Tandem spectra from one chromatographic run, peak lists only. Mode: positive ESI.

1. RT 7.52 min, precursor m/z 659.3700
strong (>30%): 659.3710
weak (<5%): 206.4791

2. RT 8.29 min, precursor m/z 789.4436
strong (>30%): 789.4432

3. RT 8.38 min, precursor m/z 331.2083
strong (>30%): 331.2090
medium (5-30%): 330.2428
weak (<5%): 331.2399

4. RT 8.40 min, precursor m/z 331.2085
strong (>30%): 331.2091
weak (<5%): 229.1821

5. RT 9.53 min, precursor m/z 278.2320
strong (>30%): 204.1011 218.1178 232.1333 233.1313 246.1123 260.1270 260.1652

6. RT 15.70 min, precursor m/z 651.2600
strong (>30%): 336.1203 337.1235 338.1262

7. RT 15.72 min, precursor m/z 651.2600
strong (>30%): 336.1201 337.1237 338.1264

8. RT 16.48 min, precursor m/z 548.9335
strong (>30%): 299.9635 468.9769
medium (5-30%): 169.0129 174.0672 175.0753 186.0155 300.9716

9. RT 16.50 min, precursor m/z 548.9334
strong (>30%): 299.9640 468.9774
medium (5-30%): 169.0130 174.0674 175.0751 186.0158 300.9719

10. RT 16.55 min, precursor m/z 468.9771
strong (>30%): 174.0672 468.9770
medium (5-30%): 169.0128 175.0750 186.0155 326.9505
weak (<5%): 149.0231 300.9708 324.0626 342.0728

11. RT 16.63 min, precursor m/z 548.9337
strong (>30%): 299.9637 468.9773
medium (5-30%): 169.0128 174.0673 175.0751 186.0157 300.9717

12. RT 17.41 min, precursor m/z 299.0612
strong (>30%): 119.0847 149.0231 150.0262 151.0284 157.0999 171.1165 183.1160 185.0944 197.1308 211.1105 211.1471 215.1055 225.1268 225.1618 239.1061 239.1421 239.1779 240.2302 253.1580 253.1930 271.1088 281.1319 281.1888 282.1421
medium (5-30%): 243.1373

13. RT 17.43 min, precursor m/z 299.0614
strong (>30%): 105.0699 119.0855 133.1014 145.1015 149.0237 151.0275 171.1166 173.0955 183.1166 197.0966 197.1323 199.1116 211.0583 211.1114 211.1488 215.1072 225.1271 225.1643 239.0891 239.1072 239.1435 239.1789 243.1391 253.1596 253.1953 257.1548 271.1116 271.1709 281.1548 281.1912 282.1434

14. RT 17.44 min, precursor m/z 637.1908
strong (>30%): 149.0232 193.0495
medium (5-30%): 69.0696 199.0756 235.0947 341.0638 427.1383
weak (<5%): 62.0325 78.9077 79.9411 86.8712 86.9155 196.0096 258.8391 425.4949 560.4738

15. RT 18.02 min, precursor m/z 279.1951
strong (>30%): 145.1009 163.1115 191.1063 201.1635 205.1583 219.1740 247.1689 279.1970
medium (5-30%): 95.0852 107.0852 119.0852 121.0645 121.1008 131.0849 133.1008 135.0800 135.1165 147.1166 149.0958 159.1166 161.0957 165.1274 173.0956 175.1114 177.1271 177.1637 179.1064 187.1116 187.1479 191.1791 193.1218 205.1217 211.1479 221.0441 229.1582 261.1850

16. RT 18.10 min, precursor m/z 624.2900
strong (>30%): 508.3004 526.3111
medium (5-30%): 156.1017 434.2632 452.2738 490.2906

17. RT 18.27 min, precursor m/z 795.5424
strong (>30%): 795.5428
weak (<5%): 206.4769

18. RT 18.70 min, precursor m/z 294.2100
strong (>30%): 60.0044 61.0356 123.0800 163.1116 173.9180 206.1244 206.8754 216.1529 234.1553 234.1899 254.1082 262.1514 262.1865 266.1246 270.0446 271.0553 279.1736

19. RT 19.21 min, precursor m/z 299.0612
strong (>30%): 137.1313 145.0997 159.1151 161.0951 171.1147 197.0946 197.1298 211.1105 211.1454 239.1414 243.1362 243.2095 253.1558 253.1929 255.1720 271.2064 281.1878 284.1158
medium (5-30%): 73.9710 83.9041 91.8800 95.0848 121.0999 123.1159 142.8455 157.0993 184.0860 185.0950 215.1043 225.1249 239.1789 241.1574 257.1135 257.1885 290.9338 293.2327

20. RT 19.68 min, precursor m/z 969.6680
strong (>30%): 969.6686
weak (<5%): 53.0840 64.9492 70.8797 92.9087 153.1143 208.1440 214.1737 222.1932 302.9979 390.1457 412.1157 414.9183 523.1033 884.8041 953.0239

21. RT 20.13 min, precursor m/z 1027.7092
strong (>30%): 1027.7107
medium (5-30%): 136.9774 200.8273 223.7963 228.8210 259.7945 387.9015 625.0693 676.7867 788.6943 986.8627

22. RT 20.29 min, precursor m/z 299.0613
strong (>30%): 50.9594 59.9582 63.9244 67.9592 76.0989 95.0848 109.1003 114.0365 143.0850 145.0998 191.0201 197.1308 205.0581 211.1476 239.1419 239.1775 243.1366 253.1948 253.2244 257.1152 271.2046 279.2682 281.1873 284.1523 285.0299 287.9970

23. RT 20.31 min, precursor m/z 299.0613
strong (>30%): 54.0446 72.0299 75.8793 83.8965 95.0845 96.0928 97.1008 120.9268 135.1164 135.1681 145.1004 147.0795 159.1157 171.1155 173.1309 185.1314 197.1316 205.1220 211.1091 211.1457 215.1432 225.1267 239.1774 243.1360 257.1552 257.1882 281.1888 284.1176 284.1497

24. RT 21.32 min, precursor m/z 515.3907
strong (>30%): 515.3917
medium (5-30%): 515.3315

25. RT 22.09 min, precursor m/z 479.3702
strong (>30%): 479.3728
medium (5-30%): 85.9061 95.0850 97.9384 109.1013 171.8728 184.9698 226.0085 239.2774 367.2463 462.9753

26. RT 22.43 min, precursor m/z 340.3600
strong (>30%): 340.3575
medium (5-30%): 284.2950
weak (<5%): 56.0113 119.0451 149.0364 170.0947 182.8330 239.0221 313.8371 322.2460

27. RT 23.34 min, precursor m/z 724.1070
strong (>30%): 223.0633 225.0426 240.9994 259.0106 277.0209 299.0617
medium (5-30%): 91.0570 167.0549 186.9702 223.0336 227.0225 242.9787 278.9996 281.0500 282.0251 285.0094 333.0289 344.9751 353.0159 392.9966 412.9821 434.9503 467.0142 485.0251 541.0340
weak (<5%): 149.0152 260.9894 283.0276 359.0268 413.6769 559.7305

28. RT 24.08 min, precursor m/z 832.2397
strong (>30%): 91.0569 167.0552 225.0421 239.0945 285.0085 299.0615 344.9762 359.0270
medium (5-30%): 67.0313 76.0741 87.0156 105.8823 149.0440 169.2123 186.9647 233.7514 268.9762 281.0503 283.0284 286.9878 299.0334 303.0214 354.9773 355.0692 418.9934 524.9304
weak (<5%): 64.0460 77.0777

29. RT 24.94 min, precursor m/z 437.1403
strong (>30%): 218.0602 219.0676 231.0680 232.0754 233.0832 246.0911 334.1681 432.1343
medium (5-30%): 116.9712 139.9995 190.0151 191.0366 193.0151 205.0512 207.0313 208.0378 211.0249 217.0529 221.0473 235.0627 245.0819 247.0972 273.1150 274.1217 286.9853 297.0056 299.0226 311.0252 311.1500 312.0302 313.0385 325.0387 326.0470 353.0700 409.1191 414.1250

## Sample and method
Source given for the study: environmental samples
Mass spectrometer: Q Exactive
Preparation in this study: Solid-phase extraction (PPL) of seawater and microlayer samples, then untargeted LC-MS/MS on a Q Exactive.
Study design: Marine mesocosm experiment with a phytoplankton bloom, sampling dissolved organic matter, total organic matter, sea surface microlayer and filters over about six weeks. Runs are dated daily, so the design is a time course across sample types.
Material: dissolved organic matter
Setting: seaspray mesocosm
Extract: solid-phase extraction (PPL)
Dataset: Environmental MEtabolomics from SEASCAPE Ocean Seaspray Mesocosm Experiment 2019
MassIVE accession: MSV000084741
